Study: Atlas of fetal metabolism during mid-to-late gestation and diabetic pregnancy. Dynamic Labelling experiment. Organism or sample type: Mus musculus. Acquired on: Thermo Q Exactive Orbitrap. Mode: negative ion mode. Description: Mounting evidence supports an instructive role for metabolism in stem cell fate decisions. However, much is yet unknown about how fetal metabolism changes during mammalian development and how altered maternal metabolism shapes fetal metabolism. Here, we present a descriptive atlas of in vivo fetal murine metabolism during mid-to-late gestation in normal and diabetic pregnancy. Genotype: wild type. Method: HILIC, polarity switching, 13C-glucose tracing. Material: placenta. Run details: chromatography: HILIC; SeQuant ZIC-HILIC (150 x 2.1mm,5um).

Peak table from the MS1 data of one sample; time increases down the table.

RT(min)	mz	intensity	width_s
9.22	150.979	2.0e4	13
9.22	163.060	1.6e4	29
9.22	428.014	1.4e4	13
9.27	348.024	1.7e5	13
9.27	422.025	1.6e5	26
9.27	236.987	1.2e5	29
9.27	279.566	9.8e4	19
9.27	252.972	7.1e4	20
9.27	118.950	6.6e4	83
9.27	314.964	6.4e4	26
9.27	203.066	6.3e4	19
9.27	277.036	4.6e4	16
9.27	133.021	4.3e4	20
9.27	235.991	3.7e4	23
9.27	582.120	3.6e4	16
9.27	326.972	3.4e4	19
9.27	276.894	3.1e4	20
9.27	408.991	2.6e4	16
9.27	435.118	2.5e4	13
9.33	292.042	1.5e5	22
9.33	707.063	9.4e4	13
9.33	293.046	8.3e4	19
9.33	387.009	6.1e4	19
9.33	444.090	5.7e4	16
9.33	228.995	5.3e4	39
9.33	293.968	4.7e4	19
9.33	308.098	3.8e4	16
9.33	456.020	3.0e4	23
9.33	213.185	2.1e4	42
9.33	126.055	1.5e4	32
9.33	185.117	1.5e4	46
9.38	365.989	1.2e5	13
9.38	313.170	1.2e5	19
9.38	338.987	1.0e5	26
9.38	603.964	8.9e4	19
9.38	335.156	8.2e4	16
9.38	377.011	5.9e4	19
9.38	486.031	5.9e4	16
9.38	723.922	5.0e4	19
9.38	405.127	4.6e4	26
9.38	124.001	4.4e4	19
9.38	641.919	4.1e4	19
9.38	358.886	3.8e4	49
9.38	215.114	3.3e4	13
9.38	73.913	3.1e4	13
9.38	386.015	2.1e4	13
9.43	189.050	1.8e5	23
9.43	328.936	1.6e5	26
9.43	187.108	1.4e5	19
9.43	505.947	9.2e4	13
9.43	647.927	8.3e4	23
9.43	135.023	6.8e4	30
9.43	189.114	5.7e4	16
9.43	285.049	5.5e4	16
9.43	583.964	5.3e4	19
9.43	565.010	5.3e4	26
9.43	346.947	4.7e4	26
9.43	263.160	4.2e4	16
9.43	497.053	4.0e4	16
9.43	540.051	3.6e4	13
9.43	222.061	3.4e4	20
9.43	389.956	3.3e4	13
9.43	360.970	3.3e4	16
9.43	126.498	3.1e4	16
9.43	668.987	2.8e4	16
9.43	861.165	2.7e4	19
9.43	806.232	2.7e4	19
9.43	135.036	2.5e4	29
9.43	114.935	1.8e4	60
9.43	205.159	1.5e4	16
9.48	763.189	2.0e5	29
9.48	319.043	1.4e5	32
9.48	75.007	1.3e5	46
9.48	390.953	1.2e5	23
9.48	565.953	1.0e5	23
9.48	111.019	9.1e4	26
9.48	310.988	8.2e4	33
9.48	645.920	7.2e4	19
9.48	270.028	6.3e4	26
9.48	285.030	5.5e4	16
9.48	78.955	5.5e4	29
9.48	182.012	4.8e4	26
9.48	449.032	4.7e4	16
9.48	543.943	4.7e4	19
9.48	283.524	4.5e4	16
9.48	224.022	4.3e4	22
9.48	73.914	4.3e4	13
9.48	605.192	4.0e4	59
9.48	513.972	3.7e4	16
9.48	145.097	3.5e4	26
9.48	157.010	3.5e4	39
9.48	609.960	3.5e4	19
9.48	545.171	3.3e4	19
9.48	587.181	3.3e4	19
9.48	351.037	3.2e4	32
9.48	158.918	3.0e4	13
9.48	141.262	2.8e4	16
9.48	256.951	2.8e4	23
9.48	511.003	2.8e4	16
9.48	269.248	1.5e4	42
9.54	79.956	1.7e5	23
9.54	289.115	1.5e5	20
9.54	106.979	1.3e5	23
9.54	106.040	9.0e4	20
9.54	503.160	8.8e4	26
9.54	565.092	7.3e4	20
9.54	549.951	6.6e4	23
9.54	565.083	6.1e4	16
9.54	197.995	6.0e4	23
9.54	203.103	5.8e4	16
9.54	153.984	5.8e4	19
9.54	522.040	5.0e4	20
9.54	453.019	4.7e4	16
9.54	135.033	4.6e4	36
9.54	383.118	3.5e4	19
9.54	687.194	3.0e4	19
9.54	688.015	2.5e4	13
9.54	585.600	2.4e4	16
9.54	125.003	2.4e4	19
9.54	272.088	2.3e4	37
9.54	132.055	2.3e4	23
9.54	785.171	2.3e4	13
9.54	309.992	2.0e4	32
9.54	159.065	2.0e4	390
9.54	156.011	1.8e4	33
9.54	169.086	1.8e4	32
9.59	772.217	1.6e5	20
9.59	685.005	1.5e5	23
9.59	323.027	6.8e4	23
9.59	240.546	6.6e4	20
9.59	669.020	6.3e4	16
9.59	593.048	6.2e4	20
9.59	504.083	5.7e4	23
9.59	383.999	5.5e4	16
9.59	217.973	5.2e4	23
9.59	643.023	5.1e4	20
9.59	426.063	4.9e4	16
9.59	706.986	4.5e4	20
9.59	591.042	4.4e4	16
9.59	590.038	4.2e4	20
9.59	691.025	3.4e4	16
9.59	182.996	3.4e4	46
9.59	542.926	3.1e4	13
9.59	104.034	2.9e4	20
9.59	396.077	2.4e4	16
9.59	580.077	2.4e4	16
9.59	105.935	2.0e4	13
9.65	480.971	1.1e5	20
9.65	230.996	9.6e4	29
9.65	424.976	6.7e4	20
9.65	460.026	4.6e4	17
9.65	329.020	4.6e4	20
9.65	522.952	4.5e4	13
9.65	200.942	4.2e4	77
9.65	609.009	4.2e4	16
9.65	767.244	2.9e4	31
9.65	274.871	2.9e4	40
9.65	481.048	2.7e4	16
9.65	176.019	2.6e4	20
9.65	607.104	2.3e4	13
9.65	500.970	2.1e4	13
9.65	173.044	1.5e4	54
9.71	536.067	1.9e5	20
9.71	296.007	1.7e5	40
9.71	388.965	1.1e5	30
9.71	384.032	1.0e5	20
9.71	308.977	8.4e4	24
9.71	211.000	8.1e4	17
9.71	239.003	8.1e4	33
9.71	319.000	7.1e4	17
9.71	254.990	6.4e4	20
9.71	393.007	6.3e4	17
9.71	316.980	6.2e4	24
9.71	482.008	6.1e4	20
9.71	440.027	4.9e4	13
9.71	387.968	4.1e4	26
9.71	467.043	3.9e4	24
9.71	364.081	3.7e4	24
9.71	466.941	3.5e4	27
9.71	398.954	3.1e4	30
9.71	313.034	2.7e4	37
9.71	294.028	1.9e4	17
9.71	137.939	1.6e4	80
9.76	175.035	2.0e5	13
9.76	356.998	1.8e5	17
9.76	387.107	1.3e5	20
9.76	271.999	1.3e5	17
9.76	519.050	8.4e4	17
9.76	402.079	8.4e4	17
9.76	416.965	8.3e4	17
9.76	431.096	7.2e4	20
9.76	338.886	5.6e4	48
9.76	260.909	5.6e4	51
9.76	450.129	4.6e4	17
9.76	264.039	4.5e4	17
9.76	175.024	3.8e4	34
9.76	238.910	3.7e4	31
9.76	276.894	3.3e4	41
9.76	220.899	3.0e4	41
9.76	150.021	3.0e4	17
9.76	275.009	2.9e4	13
9.76	476.957	2.5e4	14
9.76	343.019	2.0e4	14
9.76	318.988	1.9e4	31
9.76	114.018	1.9e4	40
9.76	140.985	1.6e4	24
9.76	259.913	1.5e4	38
9.76	300.039	1.4e4	14
9.76	408.890	1.4e4	34
9.82	262.032	2.1e5	20
9.82	317.098	2.1e5	17
9.82	336.999	2.1e5	17
9.82	282.028	2.0e5	24
9.82	252.923	1.7e5	27
9.82	378.980	1.3e5	20
9.82	312.890	1.2e5	24
9.82	265.972	8.0e4	17
9.82	199.000	7.6e4	24
9.82	414.976	7.3e4	17
9.82	294.879	5.5e4	24
9.82	196.928	5.5e4	51
9.82	447.061	5.1e4	14
9.82	330.901	4.1e4	20
9.82	158.943	3.6e4	41
9.82	300.978	3.4e4	14
9.82	138.979	3.3e4	14
9.82	160.961	2.8e4	14
9.82	235.912	2.7e4	27
9.82	314.965	2.6e4	34
9.82	470.109	2.4e4	14
9.82	175.945	2.4e4	34
9.82	332.109	2.4e4	14
9.82	362.995	2.2e4	24
9.82	385.000	2.1e4	14
9.82	280.909	2.1e4	20
9.82	373.099	2.0e4	14
9.82	361.018	1.9e4	21
9.82	380.869	1.7e4	31
9.82	215.055	1.7e4	189
9.82	253.923	1.6e4	17
9.82	313.890	1.6e4	17
9.82	311.168	1.6e4	27
9.82	337.890	1.4e4	27
9.88	340.939	1.6e5	20
9.88	209.029	1.6e5	41
9.88	316.033	1.4e5	24
9.88	244.952	1.3e5	20
9.88	445.014	9.8e4	17
9.88	166.974	9.2e4	24
9.88	349.053	6.0e4	31
9.88	263.041	5.9e4	27
9.88	515.110	3.8e4	24
9.88	272.044	3.0e4	17
9.88	343.949	2.9e4	17
9.88	418.917	2.6e4	17
9.88	324.918	2.3e4	20
9.88	247.962	2.3e4	14
9.88	260.124	2.2e4	21
9.88	331.071	1.7e4	38
9.88	291.199	1.7e4	41
9.88	315.040	1.4e4	17
9.88	416.863	1.2e4	24
9.93	366.936	1.9e5	17
9.93	742.066	1.8e5	21
9.93	158.081	1.4e5	17
9.93	201.135	1.1e5	17
9.93	229.951	9.3e4	17
9.93	489.075	8.3e4	14
9.93	228.050	7.8e4	17
9.93	370.978	6.7e4	21
9.93	254.033	6.3e4	24
9.93	318.093	5.3e4	17
9.93	140.070	5.1e4	50
9.93	444.913	5.0e4	17
9.93	304.918	4.9e4	17
9.93	287.962	4.7e4	17
9.93	365.939	4.6e4	17
9.93	306.907	4.1e4	17
9.93	925.242	4.1e4	24
9.93	620.018	3.9e4	14
9.93	297.070	3.8e4	14
9.93	369.946	3.4e4	17
9.93	302.146	3.2e4	14
9.93	934.270	2.8e4	14
9.93	309.506	2.8e4	14
9.93	764.048	2.6e4	14
9.93	260.892	2.5e4	34
9.93	259.011	2.5e4	37
9.93	149.008	2.4e4	20
9.93	406.901	1.8e4	27
9.93	314.887	1.6e4	27
9.93	174.953	1.6e4	31
9.93	94.982	1.4e4	34
9.93	155.946	1.3e4	28
9.99	116.927	2.2e5	48
9.99	288.959	1.7e5	17
9.99	272.883	1.3e5	44
9.99	274.140	1.1e5	17
9.99	195.905	7.1e4	34
9.99	200.985	6.8e4	14
9.99	232.924	4.8e4	37
9.99	304.944	4.6e4	21
9.99	392.076	4.4e4	17
9.99	228.948	4.1e4	21
9.99	154.974	3.8e4	17
9.99	291.969	3.7e4	17
9.99	103.002	3.6e4	34
9.99	118.997	3.5e4	37
9.99	337.043	3.4e4	14
9.99	401.061	3.2e4	14
9.99	273.882	2.6e4	31
9.99	357.106	2.5e4	21
9.99	849.247	2.5e4	21
9.99	192.910	2.5e4	38
9.99	350.859	2.5e4	24
9.99	117.927	2.2e4	37
9.99	278.920	2.1e4	41
9.99	295.966	2.1e4	24
9.99	256.895	2.0e4	31
9.99	196.902	1.9e4	20
9.99	300.902	1.6e4	28
9.99	351.099	1.4e4	21
9.99	182.987	1.2e4	20
9.99	240.889	1.2e4	17
10.05	390.980	1.6e5	27
10.05	206.967	1.4e5	21
10.05	168.980	8.9e4	24
10.05	288.083	8.3e4	21
10.05	312.007	7.3e4	30
10.05	326.926	4.2e4	17
10.05	220.935	4.1e4	37
10.05	224.915	4.0e4	37
10.05	423.992	3.5e4	17
10.05	389.984	3.4e4	24
10.05	468.957	2.6e4	24
10.05	149.985	2.4e4	20
10.05	134.893	1.4e4	27
10.10	211.996	1.2e5	20
10.10	330.022	8.3e4	20
10.10	307.150	5.2e4	31
10.10	286.012	4.3e4	48
10.10	258.038	3.9e4	17
10.10	304.078	3.3e4	17
10.10	233.978	3.1e4	14
10.10	465.981	2.9e4	14
10.10	150.969	2.2e4	20
10.10	194.939	2.1e4	34
10.10	132.866	2.0e4	37
10.10	307.994	2.0e4	31
10.10	380.014	2.0e4	27
10.10	161.992	1.6e4	31
10.10	167.943	1.5e4	31
10.10	335.901	1.4e4	20
10.16	366.926	2.1e5	20
10.16	258.920	1.2e5	41
10.16	110.969	9.4e4	17
10.16	281.004	6.5e4	20
10.16	228.920	6.1e4	20
10.16	192.961	6.1e4	20
10.16	336.898	5.8e4	41
10.16	200.964	5.3e4	14
10.16	276.931	4.6e4	41
10.16	122.966	4.5e4	37
10.16	197.957	4.3e4	41
10.16	136.961	4.1e4	48
10.16	298.913	3.6e4	34
10.16	150.961	3.2e4	14
10.16	168.005	3.1e4	14
10.16	929.297	3.1e4	37
10.16	360.868	3.0e4	37
10.16	320.894	2.9e4	24
10.16	114.983	2.8e4	17
10.16	140.977	2.8e4	31
10.16	340.929	2.6e4	14
10.16	215.046	2.4e4	34
10.16	228.931	2.3e4	31
10.16	188.938	2.3e4	31
10.16	204.912	2.1e4	34
10.16	162.959	2.0e4	14
10.16	991.688	1.4e4	14
10.22	198.953	1.8e5	30
10.22	338.066	1.3e5	17
10.22	236.023	1.3e5	17
10.22	289.948	1.1e5	20
10.22	298.023	9.0e4	37
10.22	226.038	6.7e4	37
10.22	365.929	5.0e4	20
10.22	444.902	3.3e4	14
10.22	314.006	2.0e4	27
10.22	199.953	1.9e4	269
10.22	187.096	1.9e4	361
10.22	191.964	1.6e4	14
10.22	120.975	1.4e4	17
10.22	138.940	1.4e4	20
10.22	275.935	1.4e4	17
10.22	139.039	1.3e4	24
10.27	138.986	1.3e5	24
10.27	209.975	1.1e5	27
10.27	348.915	8.4e4	24
10.27	208.936	7.9e4	14
